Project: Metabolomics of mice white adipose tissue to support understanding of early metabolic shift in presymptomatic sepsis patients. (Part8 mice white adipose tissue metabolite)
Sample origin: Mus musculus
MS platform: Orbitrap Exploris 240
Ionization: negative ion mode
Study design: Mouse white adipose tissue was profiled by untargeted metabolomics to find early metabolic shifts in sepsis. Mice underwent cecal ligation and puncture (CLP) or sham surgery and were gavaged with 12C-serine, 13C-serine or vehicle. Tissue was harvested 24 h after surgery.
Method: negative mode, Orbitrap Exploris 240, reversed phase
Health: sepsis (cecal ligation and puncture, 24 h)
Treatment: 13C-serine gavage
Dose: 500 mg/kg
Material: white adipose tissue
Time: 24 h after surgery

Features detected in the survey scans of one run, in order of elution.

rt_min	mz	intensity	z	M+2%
8.73	669.750	4.2e4	-	-
8.73	159.008	3.3e4	-	-
8.73	815.679	3.0e4	-	-
8.73	357.922	3.0e4	-	-
8.73	756.741	2.9e4	-	-
8.74	534.805	1.5e5	-	-
8.74	150.876	1.4e5	-	-
8.74	470.838	7.7e4	-	-
8.74	526.851	5.5e4	-	-
8.74	353.849	5.4e4	-	-
8.74	598.854	4.9e4	-	-
8.74	348.839	3.8e4	-	-
8.74	233.890	3.6e4	-	-
8.74	189.889	3.5e4	-	-
8.75	456.861	1.4e5	-	-
8.75	176.909	1.3e5	-	-
8.75	223.901	1.0e5	-	-
8.75	524.849	1.0e5	-	-
8.75	219.951	9.2e4	-	-
8.75	102.934	7.3e4	-	-
8.75	517.968	6.0e4	-	-
8.75	121.923	3.5e4	-	-
8.75	790.696	3.1e4	-	-
8.75	496.791	2.8e4	-	-
8.76	536.805	6.0e4	-	-
8.77	529.802	1.0e5	-	-
8.77	130.937	9.7e4	-	-
8.77	417.849	3.4e4	-	-
8.77	131.944	3.4e4	-	-
8.77	365.884	3.3e4	-	-
8.78	388.155	1.2e5	-	-
8.78	392.907	1.0e5	-	-
8.78	412.192	5.6e4	-	-
8.78	346.864	5.3e4	-	-
8.78	402.867	4.2e4	-	-
8.78	338.873	3.7e4	-	-
8.79	157.931	1.5e5	-	-
8.79	793.135	1.0e5	-	-
8.79	647.132	8.8e4	-	-
8.79	616.271	7.1e4	-	-
8.80	390.906	1.7e5	-	-
8.80	530.205	1.2e5	-	-
8.80	945.525	1.1e5	-	-
8.80	572.147	9.0e4	-	-
8.80	559.201	8.5e4	-	-
8.80	126.905	8.4e4	-	-
8.80	677.238	8.3e4	-	-
8.80	655.167	7.8e4	-	-
8.80	187.097	7.7e4	-	-
8.80	615.194	7.5e4	-	-
8.80	175.942	7.2e4	-	-
8.80	349.867	7.0e4	-	-
8.80	159.887	6.2e4	-	-
8.81	494.228	1.7e5	1	-
8.81	677.461	1.6e5	-	-
8.81	551.197	1.5e5	-	-
8.81	715.200	1.4e5	-	-
8.81	561.232	1.4e5	-	-
8.81	279.164	1.3e5	-	-
8.81	93.957	1.2e5	-	-
8.81	574.144	1.1e5	-	-
8.81	509.236	1.1e5	-	-
8.81	455.313	1.0e5	-	-
8.81	229.937	9.5e4	-	-
8.81	102.828	9.1e4	-	-
8.81	326.188	9.0e4	-	-
8.81	353.200	9.0e4	-	-
8.81	509.204	8.6e4	-	-
8.81	248.922	8.4e4	-	-
8.81	726.150	8.2e4	-	-
8.81	922.545	6.2e4	-	-
8.81	203.074	5.8e4	-	-
8.82	565.239	1.6e5	1	-
8.82	687.193	1.2e5	-	-
8.82	185.947	1.1e5	-	-
8.82	554.196	1.1e5	-	-
8.82	556.201	1.0e5	-	-
8.82	944.518	1.0e5	-	-
8.82	313.165	9.5e4	-	-
8.82	874.535	8.8e4	-	-
8.82	936.517	8.5e4	-	-
8.82	669.162	8.5e4	-	-
8.82	189.940	7.0e4	-	-
8.82	561.175	6.4e4	-	-
8.82	380.921	5.9e4	-	-
8.82	442.166	5.7e4	-	-
8.82	623.228	5.3e4	-	-
8.82	231.924	4.4e4	-	-
8.82	388.890	4.3e4	-	-
8.84	527.275	1.6e5	-	-
8.84	647.205	1.4e5	-	-
8.84	393.250	1.2e5	-	-
8.84	549.203	1.1e5	-	-
8.84	569.307	1.0e5	-	-
8.84	217.952	9.1e4	-	-
8.84	633.226	8.9e4	-	-
8.84	611.155	8.0e4	-	-
8.84	118.993	7.8e4	-	-
8.84	293.179	7.1e4	-	-
8.85	455.187	1.4e5	-	-
8.85	761.198	1.3e5	-	-
8.85	146.966	9.8e4	-	-
8.85	544.204	7.1e4	-	-
8.86	255.929	1.4e5	-	-
8.86	394.152	1.4e5	-	-
8.86	445.149	1.2e5	-	-
8.86	446.162	1.2e5	-	-
8.86	436.132	1.1e5	-	-
8.86	300.920	1.1e5	-	-
8.86	204.897	5.6e4	-	-
8.86	174.951	3.7e4	-	-
8.87	377.162	1.2e5	-	-
8.87	438.129	4.6e4	-	-
8.87	496.790	4.1e4	-	-
8.89	175.962	4.8e4	-	-
8.89	474.781	4.0e4	-	-
8.89	318.798	3.9e4	-	-
8.89	617.768	3.9e4	-	-
8.89	394.817	3.6e4	-	-
8.90	223.901	1.0e5	-	-
8.90	102.933	8.6e4	-	-
8.90	464.803	4.6e4	-	-
8.90	294.880	4.3e4	-	-
8.90	372.900	2.9e4	-	-
8.91	219.951	9.0e4	-	-
8.91	754.740	5.7e4	-	-
8.91	119.033	3.4e4	-	-
8.91	464.164	3.0e4	-	-
8.91	124.891	3.0e4	-	-
8.93	511.962	1.2e5	-	-
8.93	518.041	7.9e4	-	-
8.93	513.960	7.7e4	-	-
8.93	126.874	4.5e4	-	-
8.93	227.901	4.3e4	-	-
8.93	147.947	4.1e4	-	-
8.93	165.844	4.1e4	-	-
8.93	251.915	3.3e4	-	-
8.93	174.926	3.0e4	-	-
8.93	271.874	2.8e4	-	-
8.93	221.842	2.8e4	-	-
8.95	600.007	1.3e5	-	-
8.95	503.066	6.9e4	-	-
8.95	200.859	6.7e4	-	-
8.95	669.749	4.3e4	-	-
8.95	117.000	3.2e4	-	-
8.95	673.742	3.2e4	-	-
8.95	146.884	3.1e4	-	-
8.96	199.887	5.3e4	-	-
8.96	576.027	4.8e4	-	-
8.96	209.919	3.3e4	-	-
8.97	457.099	1.1e5	-	-
8.97	102.934	6.8e4	-	-
8.97	223.951	3.3e4	-	-
8.97	173.876	3.1e4	-	-
8.97	89.941	2.9e4	-	-
8.97	203.074	2.8e4	-	-
8.98	396.146	1.2e5	-	-
8.98	447.144	1.2e5	-	-
8.98	525.087	1.0e5	-	-
8.98	355.849	3.1e4	-	-
8.98	407.879	3.1e4	-	-
8.99	593.074	6.0e4	-	-
8.99	624.707	4.1e4	-	-
8.99	573.789	3.6e4	-	-
8.99	204.974	3.5e4	-	-
8.99	766.695	3.3e4	-	-
8.99	263.866	3.1e4	-	-
8.99	218.952	3.0e4	-	-
8.99	306.908	3.0e4	-	-
8.99	756.740	2.8e4	-	-
8.99	208.977	2.8e4	-	-
9.00	193.997	3.5e4	-	-
9.00	171.947	3.4e4	-	-
9.00	481.793	3.1e4	-	-
9.00	233.890	3.1e4	-	-
9.01	661.062	6.0e4	-	-
9.01	515.131	4.4e4	-	-
9.01	530.792	3.1e4	-	-
9.01	314.848	3.1e4	-	-
9.02	257.920	4.7e4	-	-
9.02	283.856	4.4e4	-	-
9.02	197.902	4.3e4	-	-
9.02	147.939	3.6e4	-	-
9.02	672.780	3.5e4	-	-
9.03	223.901	1.1e5	-	-
9.03	147.942	3.0e4	-	-
9.03	778.712	2.8e4	-	-
9.04	539.826	3.8e4	-	-
9.04	480.811	3.7e4	-	-
9.05	398.072	1.1e5	-	-
9.05	293.179	5.4e4	-	-
9.05	204.897	3.6e4	-	-
9.05	154.974	2.9e4	-	-
9.07	128.878	1.4e5	-	-
9.07	418.130	1.2e5	-	-
9.07	410.098	8.0e4	-	-
9.07	151.884	7.0e4	-	-
9.07	438.178	6.9e4	-	-
9.07	431.107	6.7e4	-	-
9.07	400.069	6.2e4	-	-
9.07	219.845	5.5e4	-	-
9.07	402.867	5.2e4	-	-
9.07	327.831	4.6e4	-	-
9.07	492.166	4.5e4	-	-
9.07	214.880	3.6e4	-	-
9.07	130.875	3.2e4	-	-
9.08	219.951	9.9e4	-	-
9.08	102.934	8.7e4	-	-
9.08	434.137	6.9e4	-	-
9.08	738.022	6.1e4	-	-
9.08	489.174	5.3e4	-	-
9.08	490.169	4.9e4	-	-
9.08	505.244	4.7e4	-	-
9.08	104.929	3.9e4	-	-
9.08	470.113	3.7e4	-	-
9.08	305.870	3.2e4	-	-
9.09	514.148	1.4e5	-	-
9.09	482.138	1.3e5	-	-
9.09	367.906	9.2e4	-	-
9.09	383.220	7.6e4	-	-
9.09	550.126	6.6e4	-	-
9.09	417.208	6.2e4	-	-
9.09	455.188	5.8e4	-	-
9.09	593.100	5.8e4	-	-
9.09	508.085	5.7e4	-	-
9.09	444.166	5.3e4	-	-
9.09	592.092	3.6e4	-	-
9.09	176.949	3.5e4	-	-
9.09	158.893	3.5e4	-	-
9.09	159.008	3.2e4	-	-
9.10	476.104	5.9e4	-	-
9.10	241.914	5.3e4	-	-
9.10	147.947	4.9e4	-	-
9.11	214.926	3.4e4	-	-
9.12	488.808	3.8e4	-	-
9.12	519.778	3.4e4	-	-
9.12	256.868	3.3e4	-	-
9.13	288.936	3.4e4	-	-
9.13	507.876	3.0e4	-	-
9.14	522.192	7.9e4	-	-
9.14	555.226	5.5e4	-	-
9.14	545.198	4.6e4	-	-
9.14	344.864	3.2e4	-	-
9.14	522.777	2.9e4	-	-
9.15	690.750	3.9e4	-	-
9.15	654.806	3.3e4	-	-
9.15	550.799	2.9e4	-	-
9.16	348.839	3.4e4	-	-
9.16	233.890	3.3e4	-	-
9.16	130.984	3.0e4	-	-
9.18	231.871	4.7e4	-	-
9.18	209.919	4.3e4	-	-
9.18	530.792	4.1e4	-	-
9.18	158.939	4.0e4	-	-
9.18	189.940	3.0e4	-	-
9.19	133.907	1.5e5	-	-
9.19	506.205	1.2e5	-	-
9.19	557.202	9.7e4	-	-
9.19	219.951	9.4e4	-	-
9.19	567.157	6.9e4	-	-
9.19	305.910	2.9e4	-	-
9.19	251.938	2.8e4	-	-
9.19	180.919	2.8e4	-	-
9.20	489.214	1.4e5	-	-
9.20	416.150	6.1e4	-	-
9.20	406.122	5.1e4	-	-
9.20	610.810	4.9e4	-	-
9.20	117.000	4.1e4	-	-
9.20	426.104	3.4e4	-	-
9.20	625.189	3.4e4	-	-
9.20	321.872	3.2e4	-	-
9.20	187.098	3.1e4	-	-
9.20	672.780	3.0e4	-	-
9.20	340.203	2.9e4	-	-
9.20	132.923	2.9e4	-	-
9.21	172.894	5.6e4	-	-
9.21	271.228	4.0e4	-	-
9.21	192.890	3.5e4	-	-
9.21	100.953	3.5e4	-	-
9.21	165.844	3.4e4	-	-
9.21	451.808	3.2e4	-	-
9.21	136.906	3.2e4	-	-
9.21	556.720	3.2e4	-	-
9.21	264.889	3.0e4	-	-
9.21	320.834	2.8e4	-	-
9.22	306.908	4.1e4	-	-
9.22	673.742	3.9e4	-	-
9.22	355.849	3.4e4	-	-
9.22	271.874	3.0e4	-	-
9.22	146.884	2.8e4	-	-
9.23	152.978	3.8e4	-	-
9.23	518.831	3.3e4	-	-
9.24	598.854	5.3e4	-	-
9.24	463.890	4.6e4	-	-
9.24	738.767	3.9e4	-	-
9.24	403.849	2.9e4	-	-
9.25	276.874	5.0e4	-	-
9.25	472.071	5.0e4	-	-
9.25	308.864	4.6e4	-	-
9.25	256.868	3.8e4	-	-
9.25	744.784	3.4e4	-	-
9.25	134.988	3.1e4	-	-
9.25	394.818	2.9e4	-	-
9.26	699.962	1.0e5	-	-
9.26	510.133	9.8e4	-	-
9.26	520.161	8.4e4	-	-
9.26	431.107	8.2e4	-	-
9.26	447.092	7.5e4	-	-
9.26	423.075	5.9e4	-	-
9.26	461.178	5.7e4	-	-
9.26	402.066	5.6e4	-	-
9.26	660.824	4.9e4	-	-
9.26	476.088	4.5e4	-	-
9.26	444.093	4.1e4	-	-
9.26	486.117	4.0e4	-	-
9.26	417.849	3.1e4	-	-
9.26	557.813	3.0e4	-	-
9.27	480.103	1.5e5	-	-
9.27	373.204	1.4e5	-	-
9.27	418.130	1.1e5	-	-
9.27	434.049	6.1e4	-	-
9.27	564.060	5.7e4	-	-
9.27	482.100	4.7e4	-	-
9.27	384.874	4.2e4	-	-
9.27	396.076	4.1e4	-	-
9.27	490.132	4.0e4	-	-
9.27	477.778	3.4e4	-	-
9.28	102.934	7.8e4	-	-
9.28	470.074	6.8e4	-	-
9.28	624.755	4.7e4	-	-
9.28	436.046	4.6e4	-	-
9.28	426.829	3.9e4	-	-
9.28	449.094	3.3e4	-	-
9.28	159.887	3.1e4	-	-
9.29	318.798	4.8e4	-	-
9.29	766.696	3.2e4	-	-
9.31	223.901	1.0e5	-	-
9.31	203.074	3.6e4	-	-
9.31	204.897	3.3e4	-	-
9.32	250.145	9.2e4	-	-
9.32	371.292	7.7e4	-	-
9.32	146.884	3.1e4	-	-
9.33	309.857	4.2e4	-	-
9.33	517.779	4.2e4	-	-
9.33	330.827	3.9e4	-	-
9.33	325.906	3.5e4	-	-
9.33	608.735	3.4e4	-	-
9.33	318.872	3.4e4	-	-
9.33	174.865	3.2e4	-	-
9.33	159.009	3.2e4	-	-
9.35	127.942	4.1e4	-	-
9.35	573.789	3.6e4	-	-
9.35	357.922	3.1e4	-	-
9.36	323.190	7.0e4	-	-
9.36	654.805	3.5e4	-	-
9.36	126.905	3.4e4	-	-
9.36	141.868	2.9e4	-	-
9.37	100.953	3.6e4	-	-
9.37	102.957	2.9e4	-	-
9.37	124.891	2.9e4	-	-
9.38	414.851	3.9e4	-	-
9.38	314.848	3.8e4	-	-
9.38	275.880	3.0e4	-	-
9.39	502.224	6.4e4	-	-
9.39	327.906	4.2e4	-	-
9.39	398.887	4.0e4	-	-
9.39	582.881	3.2e4	-	-
9.40	494.192	5.5e4	-	-
9.40	483.169	5.2e4	-	-
9.40	343.893	3.3e4	-	-
9.40	519.778	2.9e4	-	-
9.42	102.934	8.3e4	-	-
9.42	289.895	4.6e4	-	-
9.42	564.197	4.5e4	-	-
9.42	544.819	4.2e4	-	-
9.42	390.872	4.2e4	-	-
9.43	361.166	1.0e5	-	-
9.43	378.157	5.7e4	-	-
9.43	324.835	4.8e4	-	-
9.43	179.903	3.5e4	-	-
9.43	554.169	3.1e4	-	-
9.43	209.928	2.8e4	-	-
9.44	484.163	1.4e5	1	-
9.44	515.201	6.3e4	-	-
9.44	502.134	5.5e4	-	-
9.44	83.931	4.9e4	-	-
9.44	147.947	3.8e4	-	-
9.44	512.118	3.8e4	-	-
9.44	158.939	3.7e4	-	-
9.44	507.170	3.3e4	-	-
9.44	186.113	3.1e4	-	-
9.44	451.808	3.1e4	-	-
9.44	202.929	3.1e4	-	-
9.44	186.853	2.9e4	-	-
9.45	492.195	1.6e5	1	-
9.45	219.951	9.6e4	-	-
9.45	505.173	6.2e4	-	-
9.45	204.018	6.0e4	-	-
9.45	455.142	4.2e4	-	-
9.45	624.707	4.2e4	-	-
